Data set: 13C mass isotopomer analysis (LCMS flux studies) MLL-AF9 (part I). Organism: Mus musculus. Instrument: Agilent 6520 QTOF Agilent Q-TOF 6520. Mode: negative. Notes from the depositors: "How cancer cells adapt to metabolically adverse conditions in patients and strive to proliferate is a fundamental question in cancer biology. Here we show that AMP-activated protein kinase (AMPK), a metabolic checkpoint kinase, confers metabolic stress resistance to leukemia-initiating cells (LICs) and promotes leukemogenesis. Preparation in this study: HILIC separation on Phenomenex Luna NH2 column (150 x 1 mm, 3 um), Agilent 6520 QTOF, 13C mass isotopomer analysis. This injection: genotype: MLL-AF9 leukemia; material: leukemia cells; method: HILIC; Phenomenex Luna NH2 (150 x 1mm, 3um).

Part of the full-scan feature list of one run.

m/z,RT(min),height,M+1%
285.096,15.28,1.3e3,-
197.806,15.30,2.1e3,-
465.162,15.30,1.4e3,-
547.162,15.33,2.1e3,-
160.843,15.33,1.8e3,-
353.071,15.35,2.7e3,-
316.054,15.37,4.2e3,-
317.059,15.37,3.2e3,-
367.088,15.38,1.5e3,-
173.103,15.38,1.3e3,-
314.963,15.40,4.3e3,18
173.006,15.40,2.0e3,-
163.025,15.40,2.0e3,-
348.086,15.42,5.7e3,-
85.029,15.42,3.5e3,-
142.049,15.42,1.5e3,-
260.920,15.42,1.4e3,-
314.904,15.42,1.4e3,-
220.028,15.42,1.3e3,-
625.045,15.43,3.2e3,43
318.075,15.43,3.0e3,-
917.825,15.43,2.2e3,157
295.092,15.43,1.9e3,-
617.058,15.43,1.8e3,50
438.118,15.43,1.7e3,-
364.080,15.43,1.5e3,-
354.058,15.43,1.4e3,-
331.916,15.43,1.3e3,-
308.076,15.45,4.3e3,21
679.997,15.45,3.4e3,26
644.027,15.45,2.9e3,-
494.044,15.45,2.8e3,-
283.262,15.45,1.8e3,30
198.954,15.45,1.7e3,-
394.089,15.45,1.6e3,-
686.137,15.45,1.3e3,-
302.964,15.45,1.2e3,-
384.982,15.47,4.6e3,-
614.121,15.47,3.6e3,34
291.083,15.47,1.6e3,-
366.098,15.47,1.4e3,-
345.090,15.47,1.2e3,-
710.047,15.48,5.0e3,33
684.050,15.48,3.5e3,-
213.013,15.48,2.2e3,-
113.060,15.48,2.1e3,-
709.048,15.48,1.4e3,-
305.045,15.50,2.9e3,-
146.043,15.50,1.8e3,-
119.032,15.50,1.7e3,-
402.995,15.50,1.7e3,-
470.252,15.50,1.5e3,-
323.028,15.52,5.6e3,-
589.036,15.52,3.2e3,-
265.082,15.52,2.3e3,-
638.970,15.52,2.1e3,-
476.064,15.52,2.1e3,-
157.048,15.52,1.9e3,-
603.003,15.52,1.3e3,-
640.973,15.52,1.3e3,-
522.041,15.53,2.8e3,-
187.058,15.53,2.5e3,-
453.017,15.53,1.4e3,-
643.017,15.53,1.3e3,-
326.978,15.55,4.8e3,-
252.913,15.55,4.7e3,-
157.122,15.55,2.4e3,-
212.960,15.55,2.1e3,-
917.925,15.55,2.1e3,58
669.021,15.55,2.0e3,33
216.908,15.55,1.8e3,-
328.970,15.55,1.7e3,-
524.050,15.55,1.3e3,-
96.965,15.57,4.7e3,-
156.927,15.57,2.3e3,-
175.936,15.57,1.5e3,-
306.992,15.57,1.5e3,-
398.015,15.57,1.3e3,-
136.935,15.57,1.3e3,-
356.988,15.58,3.9e3,-
386.997,15.58,3.4e3,-
358.997,15.58,2.4e3,-
176.933,15.58,1.9e3,-
302.053,15.58,1.5e3,-
134.043,15.58,1.3e3,-
419.016,15.60,5.4e3,19
480.066,15.60,3.2e3,-
319.041,15.60,3.1e3,-
286.965,15.60,1.2e3,-
198.954,15.62,5.8e3,-
404.042,15.62,4.1e3,-
188.961,15.62,3.7e3,-
192.959,15.62,2.2e3,-
399.030,15.62,2.1e3,-
138.980,15.62,2.1e3,-
146.044,15.62,1.8e3,-
304.061,15.62,1.7e3,-
292.045,15.62,1.6e3,-
134.046,15.62,1.4e3,-
405.036,15.62,1.4e3,-
366.928,15.62,1.4e3,-
286.969,15.62,1.2e3,-
290.035,15.63,5.2e3,-
287.952,15.63,4.1e3,-
210.997,15.63,2.5e3,-
266.939,15.63,1.9e3,-
78.958,15.63,1.8e3,-
318.073,15.63,1.8e3,-
110.984,15.63,1.7e3,-
197.956,15.63,1.3e3,-
198.997,15.65,2.7e3,-
134.888,15.65,2.2e3,-
316.978,15.65,2.0e3,-
336.999,15.65,1.5e3,-
675.316,15.67,2.2e3,81
318.986,15.67,2.2e3,-
354.051,15.67,2.2e3,-
330.919,15.68,5.9e3,-
263.031,15.68,3.2e3,-
249.030,15.68,3.1e3,-
318.982,15.68,2.9e3,-
210.930,15.68,1.9e3,-
128.034,15.68,1.8e3,-
274.057,15.68,1.6e3,-
584.079,15.68,1.5e3,-
288.065,15.68,1.3e3,-
272.089,15.70,4.0e3,-
249.034,15.70,3.2e3,-
470.142,15.70,2.6e3,30
354.048,15.70,2.1e3,-
380.001,15.72,4.3e3,-
400.022,15.72,3.3e3,-
294.049,15.72,2.1e3,-
521.104,15.72,2.0e3,-
711.312,15.72,1.5e3,76
645.096,15.72,1.5e3,-
297.057,15.72,1.4e3,-
719.347,15.73,5.1e3,106
295.052,15.73,2.4e3,-
296.056,15.73,1.6e3,-
314.905,15.73,1.6e3,-
748.355,15.73,1.3e3,109
1123.046,15.73,1.2e3,87
719.352,15.75,4.7e3,116
338.064,15.75,2.8e3,-
241.060,15.75,1.8e3,-
646.080,15.77,3.4e3,-
147.027,15.77,1.6e3,-
121.029,15.78,5.7e3,-
165.020,15.78,2.9e3,-
669.099,15.78,2.7e3,-
618.241,15.78,1.5e3,-
327.039,15.80,4.7e3,-
427.003,15.80,2.0e3,-
697.133,15.80,1.9e3,47
478.981,15.82,5.9e3,32
280.022,15.82,5.5e3,13
630.110,15.82,4.8e3,33
650.073,15.82,2.1e3,55
493.022,15.82,2.0e3,-
396.955,15.82,2.0e3,-
707.028,15.82,1.7e3,-
285.097,15.82,1.4e3,-
692.072,15.83,4.0e3,-
673.097,15.83,2.7e3,-
730.056,15.83,2.4e3,-
609.765,15.83,2.3e3,64
731.066,15.83,1.9e3,-
421.984,15.83,1.6e3,-
134.046,15.85,5.7e3,14
150.978,15.85,2.3e3,-
450.029,15.85,2.0e3,27
516.051,15.85,1.5e3,-
715.100,15.87,5.1e3,31
502.009,15.87,4.2e3,33
653.138,15.87,4.0e3,40
350.069,15.87,2.7e3,20
1019.251,15.87,2.0e3,45
1040.177,15.87,1.4e3,-
419.985,15.88,4.2e3,-
457.952,15.88,1.3e3,-
728.338,15.90,2.0e3,56
455.954,15.90,2.0e3,-
509.122,15.92,3.6e3,24
115.004,15.93,4.4e3,-
266.033,15.93,3.6e3,-
238.021,15.93,1.3e3,-
207.069,15.95,1.8e3,-
218.017,15.95,1.7e3,-
120.014,15.95,1.4e3,-
948.398,15.97,4.6e3,48
668.788,15.97,3.2e3,89
148.991,15.97,1.5e3,-
248.043,15.97,1.3e3,-
521.109,15.98,2.3e3,47
134.865,15.98,1.8e3,-
472.245,15.98,1.4e3,-
154.946,16.00,4.0e3,-
249.033,16.00,4.0e3,-
587.305,16.02,3.9e3,41
487.279,16.02,3.2e3,-
501.261,16.02,2.2e3,-
1104.541,16.02,1.4e3,73
459.193,16.02,1.3e3,-
474.211,16.02,1.3e3,-
312.906,16.03,5.3e3,29
519.108,16.03,4.4e3,46
573.291,16.03,2.4e3,36
329.922,16.03,2.2e3,-
271.157,16.03,2.0e3,-
603.279,16.03,1.8e3,48
276.048,16.03,1.3e3,-
129.019,16.05,3.1e3,-
210.932,16.05,2.5e3,-
336.896,16.05,2.3e3,-
331.103,16.05,1.9e3,-
559.274,16.05,1.7e3,49
515.279,16.05,1.5e3,-
529.288,16.05,1.5e3,-
330.078,16.05,1.4e3,-
276.930,16.07,3.6e3,25
345.089,16.07,3.3e3,-
380.904,16.07,1.9e3,24
845.360,16.07,1.9e3,45
823.382,16.07,1.7e3,102
422.166,16.07,1.6e3,-
465.154,16.07,1.2e3,-
608.053,16.08,5.2e3,-
208.933,16.08,4.7e3,-
816.379,16.08,3.1e3,64
122.905,16.08,2.7e3,-
327.032,16.08,2.0e3,-
818.060,16.08,2.0e3,145
195.032,16.08,1.7e3,-
140.916,16.08,1.6e3,-
489.272,16.08,1.6e3,-
608.549,16.08,1.6e3,-
545.268,16.08,1.5e3,-
332.915,16.10,3.9e3,29
260.918,16.10,3.7e3,21
607.795,16.10,3.7e3,88
388.130,16.10,2.2e3,-
1015.438,16.10,2.1e3,57
271.155,16.10,1.8e3,-
132.868,16.10,1.6e3,-
389.121,16.10,1.6e3,-
399.049,16.10,1.5e3,-
531.264,16.10,1.3e3,34
507.216,16.10,1.2e3,57
259.919,16.12,5.1e3,-
470.254,16.12,2.3e3,39
486.248,16.12,1.6e3,-
806.837,16.12,1.3e3,102
529.281,16.12,1.3e3,-
444.235,16.12,1.2e3,-
604.068,16.13,3.7e3,31
503.263,16.13,2.0e3,-
517.258,16.13,1.7e3,-
423.094,16.13,1.4e3,-
458.215,16.13,1.3e3,-
205.034,16.15,2.1e3,-
119.032,16.15,1.4e3,-
955.417,16.15,1.3e3,-
635.245,16.15,1.2e3,-
331.918,16.17,2.8e3,-
314.904,16.17,2.4e3,-
288.067,16.17,1.4e3,-
717.314,16.17,1.4e3,-
338.047,16.17,1.3e3,-
326.034,16.17,1.2e3,-
272.088,16.18,5.6e3,15
304.061,16.18,2.8e3,-
554.123,16.18,2.0e3,-
195.810,16.18,1.7e3,-
136.935,16.18,1.6e3,-
513.294,16.18,1.5e3,-
475.182,16.18,1.3e3,-
128.035,16.20,2.3e3,-
560.258,16.22,1.5e3,-
1157.481,16.23,4.3e3,67
578.234,16.23,2.8e3,77
456.166,16.23,2.2e3,-
261.066,16.23,1.8e3,-
821.374,16.23,1.7e3,43
286.911,16.23,1.2e3,-
421.101,16.25,3.8e3,-
331.913,16.25,1.4e3,-
618.231,16.25,1.3e3,-
285.098,16.25,1.3e3,-
617.241,16.27,1.7e3,-
263.005,16.28,5.3e3,14
175.042,16.28,4.4e3,-
446.007,16.28,1.4e3,-
216.999,16.30,3.8e3,-
338.887,16.30,3.3e3,-
78.959,16.30,2.0e3,-
444.031,16.30,1.4e3,-
330.900,16.32,5.9e3,-
175.946,16.32,3.1e3,-
390.867,16.32,3.1e3,-
156.934,16.33,5.2e3,-
454.815,16.33,2.6e3,-
512.792,16.33,1.8e3,-
198.918,16.35,5.1e3,-
235.912,16.35,3.1e3,-
315.880,16.35,3.1e3,-
514.781,16.35,2.4e3,22
332.904,16.35,1.9e3,-
253.922,16.35,1.6e3,-
278.859,16.35,1.4e3,-
428.850,16.35,1.4e3,-
354.849,16.35,1.3e3,-
408.876,16.35,1.3e3,-
574.748,16.35,1.3e3,-
238.903,16.35,1.3e3,-
392.857,16.37,4.3e3,-
372.856,16.37,3.8e3,-
316.878,16.37,3.0e3,-
336.894,16.37,2.3e3,-
278.919,16.37,1.8e3,-
452.824,16.37,1.8e3,-
237.903,16.37,1.6e3,-
178.884,16.37,1.5e3,-
138.925,16.37,1.4e3,-
678.236,16.37,1.4e3,-
352.856,16.38,1.7e3,-
494.781,16.38,1.6e3,-
158.926,16.38,1.6e3,-
250.859,16.38,1.4e3,-
96.969,16.40,4.2e3,-
178.882,16.40,2.0e3,-
450.833,16.40,1.7e3,-
311.167,16.40,1.4e3,-
194.905,16.42,5.0e3,18
274.873,16.42,1.6e3,-
135.893,16.45,2.4e3,-
132.898,16.45,1.4e3,-
170.897,16.47,1.7e3,-
995.685,16.47,1.2e3,-
826.408,16.48,4.8e3,-
154.936,16.48,4.4e3,-
825.908,16.48,4.3e3,136
999.074,16.48,1.6e3,-
234.008,16.48,1.4e3,-
991.089,16.50,4.3e3,-
832.067,16.50,2.7e3,100
995.888,16.50,1.8e3,-
999.281,16.50,1.8e3,-
999.478,16.50,1.6e3,43
825.740,16.52,2.6e3,66
996.294,16.52,1.2e3,-
286.911,16.53,1.9e3,-
291.031,16.53,1.6e3,-
998.880,16.53,1.4e3,67
996.282,16.53,1.3e3,-
207.068,16.57,1.9e3,-
332.910,16.57,1.6e3,-
154.941,16.60,4.4e3,-
275.088,16.62,5.7e3,-
360.140,16.63,2.4e3,-
160.841,16.63,2.2e3,-
243.062,16.63,2.1e3,16
346.118,16.63,1.9e3,-
379.048,16.65,2.6e3,28
113.035,16.65,2.5e3,-
113.036,16.67,2.1e3,-
133.014,16.67,2.0e3,-
631.255,16.67,1.8e3,68
132.029,16.70,3.0e3,-
285.082,16.70,2.0e3,-
235.180,16.70,1.3e3,-
304.082,16.72,2.3e3,-
674.769,16.72,1.8e3,-
143.108,16.72,1.6e3,-
460.025,16.72,1.6e3,-
435.980,16.73,4.1e3,22
420.007,16.73,3.3e3,26
384.031,16.73,2.5e3,-
365.060,16.73,2.2e3,-
725.107,16.73,2.1e3,41
482.008,16.73,2.1e3,-
497.982,16.73,1.9e3,-
308.075,16.75,2.1e3,-
233.926,16.75,1.3e3,-
400.005,16.77,2.3e3,-
136.932,16.77,2.0e3,-
155.045,16.77,2.0e3,-
168.038,16.77,1.8e3,-
208.934,16.78,4.1e3,-
246.059,16.78,2.2e3,-
249.034,16.82,2.9e3,-
262.057,16.82,2.8e3,-
271.155,16.82,2.0e3,-
997.015,16.82,1.5e3,-
247.042,16.83,6.0e3,-
781.323,16.83,2.1e3,76
529.288,16.83,1.4e3,49
309.008,16.83,1.3e3,-
521.115,16.83,1.3e3,-
214.913,16.83,1.2e3,-
